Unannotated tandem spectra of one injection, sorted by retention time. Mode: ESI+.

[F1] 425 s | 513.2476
85.0296 [5]
161.1169 [5]
191.0716 [14]
201.1253 [6]
203.0647 [7]
205.0853 [93]
206.0876 [8]
215.1045 [5]
219.1056 [5]
220.0992 [5]
231.1010 [9]
233.1135 [5]
245.1250 [16]
247.1329 [6]
271.2038 [7]
272.2034 [6]
297.1789 [7]
315.1942 [100]
315.2882 [7]
316.2024 [28]
333.2112 [31]
334.2151 [7]

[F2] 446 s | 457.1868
69.0328 [5]
107.0459 [6]
107.0887 [12]
127.0451 [6]
133.1010 [100]
134.1036 [18]
135.0816 [13]
137.0963 [93]
138.0983 [7]
145.0461 [7]
149.1367 [12]
163.1460 [8]
173.1277 [8]
191.1427 [67]
207.1615 [6]
209.1509 [18]

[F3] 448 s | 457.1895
107.0861 [9]
109.0274 [4]
121.1012 [6]
127.0369 [4]
133.1010 [100]
134.1036 [9]
135.0835 [5]
137.0947 [42]
138.1009 [10]
149.1327 [11]
163.1438 [5]
191.1448 [67]
192.1410 [11]
209.1480 [6]

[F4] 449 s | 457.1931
107.0841 [13]
121.1004 [5]
133.1009 [100]
134.1029 [10]
135.0789 [8]
137.0957 [53]
138.1013 [9]
149.1335 [14]
173.1368 [5]
191.1428 [68]
192.1470 [16]
209.1519 [7]

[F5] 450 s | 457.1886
107.0856 [10]
121.1024 [10]
133.1015 [100]
134.1043 [12]
135.0793 [5]
137.0959 [72]
145.0521 [5]
149.1332 [14]
173.1350 [8]
191.1443 [80]
192.1481 [7]
209.1569 [4]

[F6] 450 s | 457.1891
107.0854 [9]
109.0299 [5]
121.0969 [4]
127.0363 [5]
133.1008 [100]
134.1046 [10]
135.0806 [7]
137.0959 [51]
138.0970 [7]
149.1313 [8]
163.1437 [5]
173.1338 [10]
191.1420 [64]
192.1430 [8]
209.1540 [10]

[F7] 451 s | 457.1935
85.0293 [4]
107.0866 [5]
109.0994 [4]
121.0983 [6]
127.0398 [4]
133.1010 [100]
134.1030 [11]
135.0818 [5]
137.0963 [61]
138.1018 [8]
149.1300 [8]
173.1329 [9]
191.1427 [73]
192.1452 [10]
209.1503 [5]

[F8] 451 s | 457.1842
105.0146 [6]
107.0828 [9]
121.1042 [4]
127.0392 [6]
133.1005 [100]
134.1042 [7]
135.0807 [8]
137.0955 [62]
138.0998 [6]
149.1333 [14]
163.1509 [6]
173.1323 [5]
191.1447 [72]
192.1457 [14]
209.1503 [6]

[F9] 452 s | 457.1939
107.0860 [12]
109.0630 [4]
133.1009 [100]
134.1034 [7]
135.0787 [7]
137.0972 [63]
138.0960 [7]
149.1332 [13]
163.1476 [6]
173.1300 [5]
191.1439 [92]
192.1447 [12]
209.1535 [6]

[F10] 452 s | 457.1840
107.0838 [14]
109.0998 [4]
119.0850 [6]
121.1015 [8]
133.1016 [100]
134.1059 [11]
135.0807 [8]
137.0957 [62]
138.1004 [9]
149.1326 [9]
163.1514 [7]
173.1391 [8]
191.1432 [76]
192.1439 [16]

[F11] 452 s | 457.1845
69.0348 [4]
93.0709 [4]
107.0872 [12]
121.1037 [5]
127.0403 [7]
133.1014 [100]
134.1024 [19]
135.0843 [7]
135.1146 [7]
137.0957 [75]
138.0990 [11]
149.1306 [13]
173.1409 [7]
191.1425 [79]
192.1473 [12]
209.1530 [9]

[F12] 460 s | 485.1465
71.0497 [29]
85.0299 [22]
95.0908 [4]
111.0440 [4]
127.0410 [5]
129.0533 [25]
140.0744 [4]
145.0241 [7]
145.0963 [5]
147.0639 [4]
159.0248 [4]
177.0542 [100]
178.0543 [14]
179.0721 [7]
219.1681 [7]
339.1013 [14]
339.1754 [5]
340.1105 [4]

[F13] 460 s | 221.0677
77.0365 [7]
91.0533 [10]
93.0702 [9]
103.0504 [9]
105.0702 [4]
107.0504 [10]
121.0627 [15]
123.0437 [16]
131.0863 [10]
141.0704 [8]
144.0591 [11]
147.0470 [13]
151.0392 [100]
152.0408 [10]
159.0824 [13]
165.0213 [30]
165.0543 [43]
166.0569 [5]
169.0765 [5]
185.0609 [6]
203.0681 [13]

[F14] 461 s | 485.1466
71.0479 [25]
85.0291 [44]
129.0564 [20]
147.0710 [7]
147.1185 [5]
177.0553 [100]
178.0585 [14]
179.0702 [10]
191.0656 [4]
195.0647 [5]
207.0726 [4]
231.0640 [6]
339.1046 [18]

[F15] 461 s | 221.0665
77.0393 [6]
79.0516 [4]
91.0519 [8]
93.0670 [6]
103.0548 [7]
105.0689 [10]
107.0496 [5]
121.0287 [5]
121.0649 [15]
123.0415 [6]
131.0851 [8]
133.0639 [6]
144.0561 [7]
147.0426 [9]
147.0786 [4]
151.0386 [100]
152.0419 [11]
159.0810 [8]
165.0211 [24]
165.0521 [41]
185.0592 [8]
203.0660 [5]

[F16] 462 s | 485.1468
71.0500 [34]
85.0279 [34]
129.0545 [22]
145.0261 [4]
147.0661 [7]
177.0549 [100]
177.1164 [5]
178.0551 [10]
179.0575 [6]
195.0625 [5]
339.1102 [12]

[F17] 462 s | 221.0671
77.0388 [5]
91.0553 [7]
93.0691 [7]
103.0572 [6]
105.0707 [7]
107.0486 [10]
121.0666 [14]
123.0452 [9]
131.0812 [8]
141.0694 [8]
144.0556 [14]
147.0451 [13]
151.0389 [100]
152.0400 [12]
157.0650 [4]
159.0784 [12]
165.0222 [19]
165.0521 [46]
169.0748 [4]
185.0619 [7]
203.0718 [11]

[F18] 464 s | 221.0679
91.0520 [9]
93.0668 [4]
103.0552 [5]
107.0479 [12]
121.0641 [15]
123.0442 [7]
131.0890 [10]
133.0627 [7]
141.0650 [7]
144.0613 [9]
147.0430 [12]
151.0390 [100]
152.0408 [12]
159.0791 [15]
165.0181 [22]
165.0546 [42]
166.0553 [5]
169.0725 [4]
185.0585 [5]
203.0689 [5]

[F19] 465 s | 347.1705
69.0683 [13]
71.0486 [21]
109.0998 [23]
127.1090 [26]
161.0549 [11]
187.0361 [11]
189.0554 [100]
190.0573 [9]
201.0537 [11]
203.0687 [21]
207.0647 [65]
221.0804 [15]
227.0658 [9]
229.0847 [10]
243.1015 [22]
255.1002 [9]
261.1075 [11]
267.1683 [9]
311.1638 [27]
312.1712 [13]
329.1746 [100]
330.1791 [15]

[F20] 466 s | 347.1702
69.0699 [11]
71.0473 [13]
109.1014 [25]
110.1035 [6]
127.1116 [11]
189.0551 [76]
190.0575 [11]
201.0552 [11]
203.0673 [26]
207.0620 [51]
208.0791 [10]
211.1098 [12]
215.1071 [12]
221.0816 [11]
229.1217 [6]
231.1009 [7]
243.1054 [11]
255.1068 [9]
285.1810 [11]
311.1609 [23]
329.1743 [100]
330.1777 [27]

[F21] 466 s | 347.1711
71.0488 [12]
109.1021 [31]
127.1147 [15]
174.0698 [9]
187.0412 [11]
189.0536 [100]
190.0568 [21]
203.0648 [14]
207.0650 [55]
208.0696 [11]
215.0654 [10]
221.0825 [10]
229.1301 [13]
231.0953 [11]
243.0996 [14]
255.1018 [17]
283.1611 [9]
285.1947 [12]
311.1689 [22]
312.1620 [10]
329.1790 [85]
330.1823 [23]

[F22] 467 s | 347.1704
71.0484 [13]
81.0730 [9]
109.1011 [17]
127.1103 [15]
175.0772 [10]
188.0453 [9]
189.0556 [88]
190.0593 [11]
201.0587 [9]
203.0704 [28]
207.0616 [41]
208.0809 [8]
231.1003 [13]
241.1044 [8]
243.1034 [9]
255.1046 [11]
265.1560 [9]
285.1808 [8]
311.1693 [27]
312.1657 [11]
329.1742 [100]
330.1774 [22]

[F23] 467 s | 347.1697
69.0710 [8]
71.0490 [11]
109.1012 [25]
127.1104 [16]
187.0435 [8]
187.0801 [7]
189.0539 [75]
190.0599 [7]
191.0728 [11]
199.1125 [7]
201.0883 [11]
203.0736 [24]
207.0695 [62]
221.0791 [14]
227.0699 [15]
231.0998 [17]
243.1045 [25]
255.1010 [15]
311.1679 [32]
312.1682 [7]
329.1754 [100]
330.1784 [13]

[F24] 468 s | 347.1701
81.0682 [10]
109.1026 [19]
123.1138 [11]
127.1108 [15]
187.0415 [8]
189.0545 [100]
190.0574 [9]
199.1031 [11]
201.0520 [10]
203.0679 [29]
207.0635 [50]
215.0849 [8]
221.0804 [10]
229.1175 [8]
243.0987 [11]
243.1222 [13]
255.0979 [18]
285.1841 [19]
311.1621 [28]
329.1737 [94]
330.1775 [23]
331.1839 [8]

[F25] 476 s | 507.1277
160.0888 [5]
177.0513 [12]
331.1056 [8]
345.0992 [100]
346.0884 [17]

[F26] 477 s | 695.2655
97.0273 [40]
98.0292 [5]
149.0935 [4]
167.0354 [90]
168.0376 [8]
177.0558 [80]
178.0648 [11]
189.1399 [6]
207.0556 [5]
207.1402 [26]
208.1396 [11]
245.0745 [16]
246.0735 [8]
273.0816 [8]
291.0839 [100]
292.0888 [30]
309.1003 [37]
310.0935 [8]
339.1009 [5]
365.1712 [5]
526.8771 [4]
677.1809 [6]

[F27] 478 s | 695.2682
97.0275 [27]
167.0333 [100]
168.0415 [4]
177.0535 [72]
178.0657 [11]
207.0546 [4]
207.1006 [5]
207.1394 [28]
208.1442 [4]
225.1535 [5]
245.0774 [11]
273.0661 [5]
291.0853 [82]
292.0865 [12]
309.0980 [43]
310.0999 [4]

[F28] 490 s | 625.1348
177.0554 [44]
178.0565 [9]
287.0568 [100]
288.0603 [13]
289.0634 [4]
339.1208 [7]

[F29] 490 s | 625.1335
177.0531 [62]
178.0585 [12]
287.0560 [100]
288.0587 [15]
289.0575 [6]
289.0857 [5]
321.0866 [4]
339.1089 [5]
339.2489 [4]

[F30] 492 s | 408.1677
69.0327 [5]
71.0470 [5]
81.0338 [5]
97.0257 [9]
109.0282 [24]
109.0734 [5]
127.0395 [14]
155.0693 [100]
156.0734 [7]
156.1157 [5]
169.0840 [11]
170.0840 [5]
187.0597 [20]

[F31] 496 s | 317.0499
211.1224 [6]
257.1027 [7]
287.0508 [12]
302.0421 [100]
303.0375 [23]

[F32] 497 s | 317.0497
86.0895 [5]
145.1033 [7]
274.0462 [22]
302.0430 [100]
302.1878 [5]
303.0436 [36]

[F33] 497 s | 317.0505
168.0020 [4]
227.1353 [5]
273.0273 [4]
274.0565 [9]
275.0776 [4]
302.0436 [100]
303.0417 [16]

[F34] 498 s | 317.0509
168.0085 [5]
274.0464 [4]
302.0423 [100]
303.0468 [21]

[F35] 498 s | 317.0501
274.0540 [5]
302.0422 [100]
303.0445 [20]

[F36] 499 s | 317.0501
274.0509 [5]
302.0408 [100]
303.0461 [23]

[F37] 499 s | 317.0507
302.0416 [100]
303.0434 [17]

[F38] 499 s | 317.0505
302.0413 [100]
303.0422 [15]

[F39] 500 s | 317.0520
302.0416 [100]
303.0434 [17]

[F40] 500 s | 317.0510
302.0415 [100]
303.0462 [15]

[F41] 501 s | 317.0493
302.0420 [100]
303.0449 [12]

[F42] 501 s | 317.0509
302.0414 [100]
303.0451 [16]

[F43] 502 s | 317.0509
302.0420 [100]
303.0427 [16]

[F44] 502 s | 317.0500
302.0419 [100]
303.0453 [14]

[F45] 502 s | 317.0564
168.0061 [4]
302.0428 [100]
303.0434 [15]

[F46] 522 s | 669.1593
130.9705 [6]
156.1124 [5]
177.0561 [42]
178.0600 [8]
321.0948 [8]
331.0797 [100]
332.0828 [23]
333.0892 [7]
339.1089 [11]

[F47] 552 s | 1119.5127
163.0580 [12]
191.1823 [11]
321.0822 [27]
325.1143 [37]
326.1144 [14]
339.0933 [34]
439.3592 [100]
440.3600 [21]
441.3669 [6]
457.4154 [5]
487.1554 [15]
488.2430 [5]
496.9897 [5]
501.1444 [11]
501.2108 [7]
602.4298 [5]
957.6165 [5]

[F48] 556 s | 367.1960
161.0964 [29]
175.0741 [21]
187.1098 [23]
189.0596 [23]
189.0914 [50]
191.0721 [24]
203.0694 [30]
203.1062 [43]
205.0867 [85]
215.0726 [23]
217.0829 [82]
227.1396 [43]
229.1185 [26]
229.1586 [65]
257.1903 [23]
267.1774 [27]
269.1949 [22]
271.1338 [65]
273.1474 [100]
285.1891 [39]
313.1814 [59]
331.1852 [26]

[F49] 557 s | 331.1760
159.0887 [20]
161.0958 [45]
168.0047 [28]
169.0131 [10]
171.0886 [11]
173.0976 [13]
177.0563 [36]
183.0309 [100]
184.0439 [11]
185.0981 [12]
187.0788 [12]
189.0913 [22]
191.0626 [12]
199.1126 [17]
201.0941 [10]
201.1294 [18]
203.0816 [10]
205.0823 [22]
215.0719 [11]
229.1470 [13]
269.2327 [10]
271.1317 [20]

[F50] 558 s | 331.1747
95.0848 [5]
133.0640 [5]
145.0290 [14]
145.0610 [6]
159.0838 [5]
161.0985 [20]
168.0049 [26]
171.0890 [8]
177.0547 [41]
181.1015 [5]
183.0281 [100]
184.0295 [6]
186.0259 [6]
187.0721 [6]
189.0963 [9]
203.0905 [5]
205.0960 [5]
213.1205 [5]
215.0691 [6]
227.1395 [9]
269.1877 [8]
271.1252 [8]

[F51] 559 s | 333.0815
117.0328 [4]
145.0298 [11]
150.0660 [5]
168.0058 [22]
169.0090 [4]
177.0536 [29]
178.0661 [4]
183.0296 [100]
184.0378 [5]

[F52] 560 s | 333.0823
137.0593 [5]
145.0267 [16]
168.0072 [22]
169.0077 [5]
177.0563 [31]
178.0579 [4]
183.0287 [100]
184.0313 [11]

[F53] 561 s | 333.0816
145.0293 [13]
161.0953 [4]
168.0051 [19]
177.0530 [30]
183.0289 [100]
184.0349 [6]
205.0948 [5]
243.1033 [7]
244.1127 [4]
313.1795 [5]

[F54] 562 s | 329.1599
69.0674 [19]
81.0692 [25]
95.0837 [19]
109.1031 [25]
161.0945 [17]
189.0547 [21]
189.0907 [15]
199.1128 [28]
201.0548 [12]
203.0714 [28]
205.0881 [18]
211.1132 [16]
215.0682 [27]
227.1391 [13]
229.0844 [23]
239.1038 [16]
243.1016 [100]
255.1002 [51]
257.1173 [52]
269.1886 [15]
311.1670 [42]
313.1790 [78]

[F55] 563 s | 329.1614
81.0699 [15]
95.0848 [14]
109.1013 [21]
159.0845 [11]
161.0978 [9]
171.0807 [12]
187.0365 [9]
189.0572 [10]
199.1135 [20]
203.0705 [20]
205.0907 [10]
213.0538 [10]
213.1224 [10]
215.0736 [14]
229.0832 [17]
239.1048 [9]
243.1026 [100]
255.1020 [20]
257.1172 [43]
295.1785 [11]
311.1614 [35]
313.1798 [82]

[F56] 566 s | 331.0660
69.0693 [17]
81.0674 [14]
109.1000 [18]
171.0809 [13]
199.1138 [22]
201.0581 [12]
203.0685 [17]
215.0661 [15]
229.0818 [15]
231.1028 [17]
243.1010 [94]
244.1090 [16]
245.1135 [11]
255.0975 [26]
256.1075 [11]
257.1165 [25]
270.0535 [29]
311.1564 [20]
313.1799 [99]
314.1750 [18]
315.0474 [100]
316.0581 [40]

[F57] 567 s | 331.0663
79.0541 [8]
81.0689 [9]
189.0641 [14]
199.1138 [6]
203.0681 [7]
211.1068 [6]
215.0892 [6]
229.0815 [6]
243.1027 [33]
255.1053 [9]
257.1181 [11]
270.0519 [34]
286.0450 [6]
287.0504 [9]
302.0341 [7]
311.1656 [15]
312.1670 [8]
313.1794 [26]
314.1743 [7]
315.0486 [100]
316.0535 [59]
317.0618 [12]

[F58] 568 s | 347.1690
69.0689 [17]
81.0702 [19]
95.0841 [20]
109.0995 [33]
189.0542 [100]
201.0526 [25]
207.0666 [69]
215.0675 [13]
221.0784 [15]
229.0947 [13]
229.1142 [14]
231.1028 [17]
243.1011 [14]
245.1143 [14]
247.0975 [14]
255.1025 [42]
256.1018 [13]
273.1136 [16]
285.1845 [24]
311.1648 [47]
329.1743 [44]
330.1710 [13]

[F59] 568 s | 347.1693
69.0699 [31]
81.0696 [29]
95.0881 [22]
109.1017 [45]
189.0543 [100]
201.0515 [20]
203.0695 [18]
207.0683 [68]
215.1022 [19]
221.0738 [16]
227.0969 [25]
229.0866 [23]
229.1230 [37]
231.0981 [21]
233.0761 [15]
243.1036 [19]
255.0991 [45]
273.1083 [21]
283.1650 [21]
285.1862 [31]
311.1633 [56]
329.1740 [62]

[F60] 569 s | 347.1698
67.0538 [13]
81.0685 [14]
95.0838 [18]
109.1007 [50]
187.0367 [12]
189.0560 [100]
201.0548 [19]
203.0746 [21]
207.0636 [79]
215.0948 [13]
229.0867 [25]
229.1145 [18]
243.1078 [12]
245.1130 [12]
255.0998 [58]
256.1038 [15]
267.1671 [15]
273.1234 [19]
285.1813 [21]
311.1632 [63]
312.1701 [12]
329.1774 [50]

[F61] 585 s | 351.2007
69.0684 [11]
95.0904 [10]
145.0702 [10]
146.0828 [11]
159.0802 [21]
161.0955 [42]
162.0992 [10]
187.0760 [21]
187.1113 [14]
189.0631 [13]
189.0906 [12]
191.0732 [17]
201.1251 [23]
203.0758 [17]
205.0848 [100]
206.0974 [17]
231.0987 [34]
245.1152 [17]
260.1516 [9]
269.1929 [8]
297.1855 [13]
315.1944 [38]

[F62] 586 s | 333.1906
168.0062 [6]
316.0578 [100]
317.0606 [66]
318.0616 [12]
331.0816 [56]

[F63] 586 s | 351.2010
69.0690 [8]
133.0657 [7]
145.0653 [9]
159.0813 [13]
161.0952 [36]
177.0526 [7]
187.0722 [20]
187.1064 [14]
189.0877 [10]
191.0701 [15]
201.1283 [8]
203.0700 [15]
205.0860 [100]
206.0876 [16]
218.0899 [8]
219.1007 [10]
231.1027 [21]
241.1254 [7]
245.1162 [13]
297.1881 [9]
315.1938 [25]
333.2121 [7]

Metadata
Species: Eremophila phillipsii
Acquired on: micrOTOF-Q II
Preparation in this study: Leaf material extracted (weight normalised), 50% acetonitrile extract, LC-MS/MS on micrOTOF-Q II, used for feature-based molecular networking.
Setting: eremean
Phylogenetic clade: h14
Material: leaf extract
Study: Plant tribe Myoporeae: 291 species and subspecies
